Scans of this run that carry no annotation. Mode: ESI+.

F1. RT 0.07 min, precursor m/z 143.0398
strong (>30%): 84.9599 120.0238
medium (5-30%): 78.9973 97.0078 102.0131 102.9704
weak (<5%): 60.9582 60.9870 83.9299 120.9810 143.0394

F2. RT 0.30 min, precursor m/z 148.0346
strong (>30%): 89.9398 97.0078 104.9926 107.9507 120.0237 125.9611 130.0086 130.0290 130.9666
medium (5-30%): 71.9296 72.9376 78.9973 88.9526 90.9481 106.9429 116.9719 121.0283 123.0033 123.9649 124.0148 133.9649

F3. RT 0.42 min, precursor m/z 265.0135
strong (>30%): 84.9600 214.0026 232.0132 241.9982
medium (5-30%): 195.9920 260.0075
weak (<5%): 92.0645 198.1253 223.9861

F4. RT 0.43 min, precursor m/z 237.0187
strong (>30%): 214.0027 232.0130
medium (5-30%): 172.9515 195.9913 196.9521 214.9641 237.0198

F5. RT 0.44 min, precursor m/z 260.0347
strong (>30%): 214.0025
medium (5-30%): 84.9598 195.9923 196.9526 214.9632 216.8977 232.0133 241.9969
weak (<5%): 56.0212

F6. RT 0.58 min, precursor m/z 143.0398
strong (>30%): 84.9600 120.0238
medium (5-30%): 78.9973 97.0078 102.0131 102.9705
weak (<5%): 60.9582 60.9869 81.0451 118.9685 120.9811 124.0871 143.0399

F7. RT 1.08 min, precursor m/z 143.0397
strong (>30%): 84.9599 120.0237
medium (5-30%): 78.9973 97.0077 102.0131 102.9704
weak (<5%): 60.9869 118.9677 120.9809 143.0396

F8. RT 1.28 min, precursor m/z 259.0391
strong (>30%): 213.0073 231.0179
medium (5-30%): 121.0285 194.9965 214.0101 236.9868
weak (<5%): 56.9652 129.8581 218.9772 236.0229

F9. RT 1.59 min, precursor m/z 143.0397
strong (>30%): 84.9599 120.0237
medium (5-30%): 78.9973 97.0077 102.0131 102.9704
weak (<5%): 60.9582 60.9869 120.9811 121.0273 143.0395

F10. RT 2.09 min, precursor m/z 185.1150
strong (>30%): 84.9599 185.1150
medium (5-30%): 102.9706 143.9967
weak (<5%): 63.0211 108.1482 120.9810 125.9865 139.1729 162.0075

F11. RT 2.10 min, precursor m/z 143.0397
strong (>30%): 120.0237
medium (5-30%): 78.9972 84.9599 97.0077 102.0131
weak (<5%): 60.9582 60.9870 79.0181 102.9704 120.9810 121.0273 143.0396

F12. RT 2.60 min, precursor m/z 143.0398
strong (>30%): 120.0238
medium (5-30%): 78.9973 84.9599 97.0078 102.0132
weak (<5%): 60.9582 60.9869 70.0129 79.0181 88.0234 102.9704 121.0270 143.0397

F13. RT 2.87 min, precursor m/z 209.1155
strong (>30%): 84.9599 209.1156
medium (5-30%): 85.9630 102.9704 125.9862 143.9972 149.0599 186.9650
weak (<5%): 56.8944 93.0035 106.9852 145.0004

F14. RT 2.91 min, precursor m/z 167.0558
strong (>30%): 84.9599 149.0451 167.0558
medium (5-30%): 102.9704 151.0244
weak (<5%): 56.9654 71.9524 75.0267 84.9377 91.0576 102.9486 120.9810 125.9645 125.9863 143.9671 143.9971 150.0453

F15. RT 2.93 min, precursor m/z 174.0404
strong (>30%): 122.0192 150.0146 169.0352
medium (5-30%): 78.9905 131.1454 132.0810 148.9769 151.0247 151.9380 159.1051 168.9838

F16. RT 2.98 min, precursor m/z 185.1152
strong (>30%): 84.9600 185.1152
medium (5-30%): 102.9704 143.9971 162.0072
weak (<5%): 101.9838 109.8472 120.9655 120.9817 121.9809 125.9868 135.0087 145.8093 163.1152

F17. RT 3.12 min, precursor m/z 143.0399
strong (>30%): 120.0238
medium (5-30%): 78.9973 79.0182 84.9599 97.0078 102.0132
weak (<5%): 60.9582 60.9869 70.0131 88.0235 102.9703 121.0272 143.0402

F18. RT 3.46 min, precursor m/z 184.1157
strong (>30%): 60.9582 84.9600 95.0161 161.0996
medium (5-30%): 61.0111 77.0058 79.0215 81.0704 93.0373 101.9502 101.9847 102.9708 119.9953 162.0082
weak (<5%): 71.0985 72.9378 75.9953 90.9579 118.9678 120.9655 143.9967

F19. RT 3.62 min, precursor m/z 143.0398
strong (>30%): 120.0238
medium (5-30%): 60.9582 78.9974 79.0182 84.9600 88.0234 97.0078 102.0131
weak (<5%): 56.9653 60.9870 70.0130 102.9702 121.0275 143.0401

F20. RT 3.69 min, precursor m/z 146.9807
strong (>30%): 122.0194 123.9646 124.0151
medium (5-30%): 64.9279 64.9553 97.0081 105.9541 105.9631 123.0234 128.9509 130.0295
weak (<5%): 142.0256

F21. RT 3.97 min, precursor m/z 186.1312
strong (>30%): 79.0214 84.9598 88.0219 93.0369 98.9867 163.1149
medium (5-30%): 61.0109 75.0266 83.0859 95.0159 130.0005

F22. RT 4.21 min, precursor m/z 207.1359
strong (>30%): 84.9599
medium (5-30%): 102.9704 125.9864 143.9970
weak (<5%): 120.9812 162.0078 184.9697 207.1375

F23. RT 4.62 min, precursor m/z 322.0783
strong (>30%): 299.0619
medium (5-30%): 281.0508 283.0309 300.0637
weak (<5%): 258.1965

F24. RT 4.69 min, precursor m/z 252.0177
strong (>30%): 229.0015
medium (5-30%): 82.9113 134.0503 198.7932 218.8929 228.0224 230.0018 230.9997 247.0116

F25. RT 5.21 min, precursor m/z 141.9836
strong (>30%): 79.0182 118.9676 120.0238
medium (5-30%): 59.9308 60.9582 70.0130 72.9375 75.1002 78.9975 88.0233 97.0077 102.0130 113.9636
weak (<5%): 56.9427 56.9653 58.9611 60.0449 74.0967 90.9479 100.9571 116.9720 119.9675

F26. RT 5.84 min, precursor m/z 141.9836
strong (>30%): 79.0182 88.0233
medium (5-30%): 56.9653 60.9581 70.0130 118.9676 120.0238
weak (<5%): 58.9612 59.9308 60.0448 72.9376 75.1003 97.0078 113.9639

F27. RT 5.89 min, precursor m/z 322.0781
strong (>30%): 299.0617
medium (5-30%): 281.0512 283.0306 300.0622
weak (<5%): 73.0473 91.0575 266.9999 282.0519 284.0308

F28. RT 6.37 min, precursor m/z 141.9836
strong (>30%): 79.0182 88.0234 118.9676
medium (5-30%): 56.9654 59.9308 60.9582 70.0130 97.0077 120.0238
weak (<5%): 55.0548 58.9611 60.0449 72.9376 74.0967 75.1001 78.9975 85.0181 100.9572 113.9641 131.9748 137.9710 141.9838

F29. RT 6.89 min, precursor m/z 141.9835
strong (>30%): 79.0181 88.0232
medium (5-30%): 56.9653 59.9307 60.9581 70.0129 118.9675 120.0237
weak (<5%): 58.9611 60.0449 72.9375 74.0967 75.1000 85.0181 97.0078 97.0286 113.9637 116.9718

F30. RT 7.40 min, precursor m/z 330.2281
strong (>30%): 171.0144 239.1134
medium (5-30%): 153.0039 155.0195 307.2117
weak (<5%): 85.0228 145.8313 221.1033 223.1180 318.9807

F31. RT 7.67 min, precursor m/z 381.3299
strong (>30%): 381.3307
medium (5-30%): 110.0454 111.9403 129.0479 137.8704 145.0429 273.0255 363.3127
weak (<5%): 77.9021

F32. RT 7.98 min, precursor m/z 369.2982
strong (>30%): 369.2992
medium (5-30%): 60.0810 221.0473
weak (<5%): 53.9059

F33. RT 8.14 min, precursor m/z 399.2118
strong (>30%): 57.0704 399.2114
weak (<5%): 87.9773 97.8986 156.1393 163.0488 195.9702 199.0739 243.0723 311.2943 360.9660

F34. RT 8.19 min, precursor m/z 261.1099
strong (>30%): 261.1085
medium (5-30%): 54.0623 165.0923

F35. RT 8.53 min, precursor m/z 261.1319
strong (>30%): 261.1322
weak (<5%): 54.0104 93.9824 105.0944 141.8824 168.0216

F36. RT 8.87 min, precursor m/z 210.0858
strong (>30%): 128.9509 146.9616
medium (5-30%): 88.9687 117.9596 119.9573 151.0479 152.0067 169.9778
weak (<5%): 59.0610 108.0420 118.0630 118.9601 131.9724 135.9709 145.9642 150.0665 151.0118 168.0770 210.0857

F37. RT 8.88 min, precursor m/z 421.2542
strong (>30%): 339.1980 357.2092
medium (5-30%): 62.9619 146.9817 335.1658 337.1842 359.1839 375.2200 409.8385

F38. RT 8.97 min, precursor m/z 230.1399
strong (>30%): 148.0869 230.1428
medium (5-30%): 58.0657

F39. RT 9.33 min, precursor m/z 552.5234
strong (>30%): 282.2782 295.2740 296.2560
medium (5-30%): 117.1543 142.1331 281.2955 283.2833 297.2616 299.3066 313.2810 424.3724

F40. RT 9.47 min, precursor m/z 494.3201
strong (>30%): 253.0428 309.1050 365.1680 421.2309
medium (5-30%): 57.0704 366.1718
weak (<5%): 68.9722 99.9487 296.9316 422.2301

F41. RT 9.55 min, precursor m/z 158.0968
strong (>30%): 158.0967
medium (5-30%): 102.0912
weak (<5%): 57.0704 76.9336 117.9592

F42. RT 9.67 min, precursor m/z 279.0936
strong (>30%): 219.0568 279.0932
medium (5-30%): 55.9565 92.8912 149.0235

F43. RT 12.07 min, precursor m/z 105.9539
strong (>30%): 64.9277
medium (5-30%): 64.9551 97.0078
weak (<5%): 62.9298

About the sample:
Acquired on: Q Exactive
Run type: standard
Method: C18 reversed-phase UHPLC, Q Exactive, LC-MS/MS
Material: Sigma chemical standard mixture
Data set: ONR - Primary - Standards
Keywords: metabolomics, ONR, SEED, Standards
